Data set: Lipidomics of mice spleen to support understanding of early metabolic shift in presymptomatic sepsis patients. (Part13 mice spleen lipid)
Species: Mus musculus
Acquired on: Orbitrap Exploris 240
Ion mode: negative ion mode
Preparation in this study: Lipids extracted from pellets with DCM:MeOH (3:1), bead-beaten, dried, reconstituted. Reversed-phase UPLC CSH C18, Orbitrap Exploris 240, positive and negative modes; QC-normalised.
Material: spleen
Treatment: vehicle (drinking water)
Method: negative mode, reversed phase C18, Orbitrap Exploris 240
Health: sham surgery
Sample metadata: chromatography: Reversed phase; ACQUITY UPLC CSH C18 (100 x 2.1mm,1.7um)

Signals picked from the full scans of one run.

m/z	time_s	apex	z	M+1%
806.040	391	4.1e5	-	-
876.574	391	3.4e5	-	-
778.065	391	2.5e5	-	-
768.092	391	1.8e5	-	-
203.074	392	5.4e5	-	-
872.043	392	3.9e5	-	-
742.155	392	3.7e5	-	-
832.121	392	2.9e5	-	-
661.109	393	7.7e5	1	49
842.146	393	5.5e5	-	-
754.176	393	5.3e5	-	-
842.070	393	5.1e5	1	68
843.148	393	5.0e5	1	44
833.119	393	4.5e5	-	-
834.116	393	4.3e5	1	82
807.040	393	3.7e5	-	-
849.121	393	3.6e5	-	-
827.100	393	3.5e5	-	-
774.142	393	3.5e5	-	-
766.096	393	3.1e5	-	-
1420.261	393	2.8e5	1	139
835.044	393	2.7e5	-	-
611.132	393	3.9e5	-	-
612.133	393	2.6e5	-	-
857.056	393	1.9e5	-	-
523.081	394	4.5e5	-	-
871.046	394	4.3e5	-	-
753.156	394	3.4e5	-	-
743.154	394	3.1e5	1	64
783.099	394	3.1e5	-	-
781.068	394	3.0e5	-	-
813.192	394	2.8e5	-	-
896.082	394	2.6e5	-	-
878.075	395	6.4e5	1	72
808.533	395	3.5e5	-	-
201.071	395	2.7e5	-	-
769.190	395	2.3e5	-	-
594.060	395	8.0e5	-	-
522.083	395	6.2e5	-	-
832.091	395	5.7e5	-	-
567.088	395	4.8e5	1	55
310.931	396	2.8e5	-	-
1007.149	397	2.5e5	-	-
378.918	397	1.9e5	-	-
248.900	397	1.6e5	-	-
590.197	397	4.0e5	-	-
553.233	397	3.3e5	-	-
592.193	397	3.3e5	-	-
555.230	397	3.1e5	-	-
508.875	397	2.1e5	-	-
788.544	397	1.7e5	-	-
246.852	397	1.7e5	-	-
250.847	397	1.2e5	-	-
569.195	398	6.3e5	1	34
879.214	398	3.6e5	1	53
804.105	398	3.3e5	-	-
502.860	398	2.1e5	-	-
575.357	398	1.2e5	-	-
277.184	398	1.1e5	-	-
544.194	399	4.1e5	1	27
878.215	399	3.5e5	-	-
229.921	399	2.6e5	-	-
248.849	399	1.9e5	-	-
226.966	399	1.3e5	-	-
598.229	399	1.3e5	-	-
283.856	399	1.1e5	-	-
235.926	399	6.1e5	-	-
239.949	399	5.0e5	-	-
225.897	399	4.3e5	-	-
217.865	399	3.8e5	-	-
231.932	399	2.5e5	-	-
953.122	399	2.5e5	-	-
566.246	399	1.8e5	-	-
241.946	399	1.8e5	-	-
227.894	399	1.5e5	-	-
361.889	399	1.3e5	-	-
420.840	399	1.2e5	-	-
410.812	399	1.1e5	-	-
215.868	400	5.9e5	-	-
242.943	400	5.3e5	-	-
610.254	400	3.8e5	1	41
531.350	400	2.7e5	1	31
352.853	400	2.4e5	-	-
239.903	400	1.9e5	-	-
514.275	400	1.5e5	-	-
887.671	400	1.5e5	1	90
343.994	400	1.4e5	-	-
597.304	400	1.4e5	-	-
307.937	400	1.2e5	-	-
626.202	400	1.2e5	-	-
931.679	400	1.2e5	-	-
623.232	400	1.0e5	-	-
547.322	401	7.2e5	1	39
421.226	401	4.3e5	1	27
590.333	401	3.4e5	-	-
599.228	401	2.7e5	-	-
560.212	401	2.1e5	1	35
231.918	401	1.8e5	-	-
624.205	401	1.7e5	-	-
248.960	401	1.7e5	-	-
877.127	401	1.6e5	1	83
563.334	401	1.4e5	-	-
486.280	401	1.4e5	-	-
544.350	401	1.3e5	-	-
485.273	401	1.2e5	-	-
249.978	401	5.3e5	-	-
545.346	401	2.6e5	1	38
530.270	401	1.6e5	1	39
954.121	401	1.6e5	1	90
554.221	401	1.5e5	-	-
205.988	401	1.2e5	-	-
967.174	401	1.1e5	1	93
738.541	403	1.6e5	-	-
365.884	403	1.2e5	-	-
885.548	403	2.0e5	1	61
1013.496	403	1.6e5	-	-
739.538	403	1.3e5	-	-
764.555	404	1.6e5	1	53
877.523	405	6.3e5	1	45
737.536	405	3.8e5	-	-
945.510	405	3.4e5	1	48
491.359	405	1.9e5	1	40
799.527	405	1.7e5	-	-
805.524	405	1.5e5	1	44
831.527	405	1.3e5	1	75
960.475	405	1.0e5	1	93
297.047	405	1.0e5	-	-
818.158	405	8.1e5	1	71
727.108	405	5.6e5	1	61
883.539	405	2.7e5	1	49
892.488	405	1.8e5	1	80
863.535	405	1.1e5	1	45
968.101	407	1.2e5	-	-
976.131	407	1.1e5	1	82
800.139	407	1.1e5	-	-
909.550	407	3.9e5	1	62
933.126	407	2.7e5	1	84
962.079	407	2.2e5	1	91
952.051	407	1.7e5	1	77
932.136	408	1.6e5	-	-
799.137	408	1.1e5	-	-
918.547	408	4.3e5	1	55
738.507	408	4.1e5	1	41
980.517	408	2.4e5	1	53
229.874	408	2.1e5	-	-
840.531	408	1.5e5	1	53
966.104	408	1.3e5	1	84
341.049	409	3.2e5	-	-
947.177	409	1.8e5	1	75
801.132	409	1.0e5	-	-
931.133	410	2.6e5	-	-
956.150	410	2.2e5	1	80
1048.505	410	1.3e5	1	72
1007.148	411	5.6e5	1	87
803.104	411	4.0e5	-	-
929.132	411	2.2e5	1	87
308.908	411	1.1e5	-	-
986.534	411	1.1e5	1	51
770.512	412	5.9e5	1	48
1028.050	413	2.9e5	1	94
261.892	413	2.4e5	-	-
1038.079	413	2.1e5	1	95
263.889	413	1.5e5	-	-
880.485	413	1.3e5	1	51
219.892	413	1.1e5	-	-
221.889	413	1.1e5	-	-
313.968	413	1.0e5	-	-
1018.022	413	1.0e5	1	85
1011.129	414	2.3e5	1	59
303.939	414	1.4e5	-	-
1020.019	414	1.3e5	1	66
956.074	414	1.0e5	1	77
818.516	414	2.4e5	1	53
958.073	414	1.1e5	1	79
207.837	415	4.4e5	-	-
205.840	415	3.9e5	-	-
810.528	418	2.2e5	1	46
850.623	420	1.3e5	1	50
788.523	420	1.1e5	1	59
257.819	421	2.5e5	-	-
492.109	421	2.0e5	-	-
494.106	421	1.8e5	-	-
967.173	421	1.0e5	1	79
876.575	422	8.0e5	1	56
877.124	422	1.4e5	1	88
987.471	422	1.4e5	-	-
259.816	422	1.0e5	-	-
979.450	422	1.7e5	1	47
223.840	422	1.2e5	-	-
856.510	423	6.1e5	1	55
918.481	423	4.1e5	1	58
924.498	423	2.0e5	1	56
504.135	423	1.9e5	1	24
1048.439	423	1.2e5	1	50
892.487	423	1.0e5	1	50
221.842	424	6.0e5	-	-
986.468	424	2.5e5	-	-
255.822	425	2.6e5	-	-
773.579	425	1.4e5	1	43
836.581	426	3.2e5	1	49
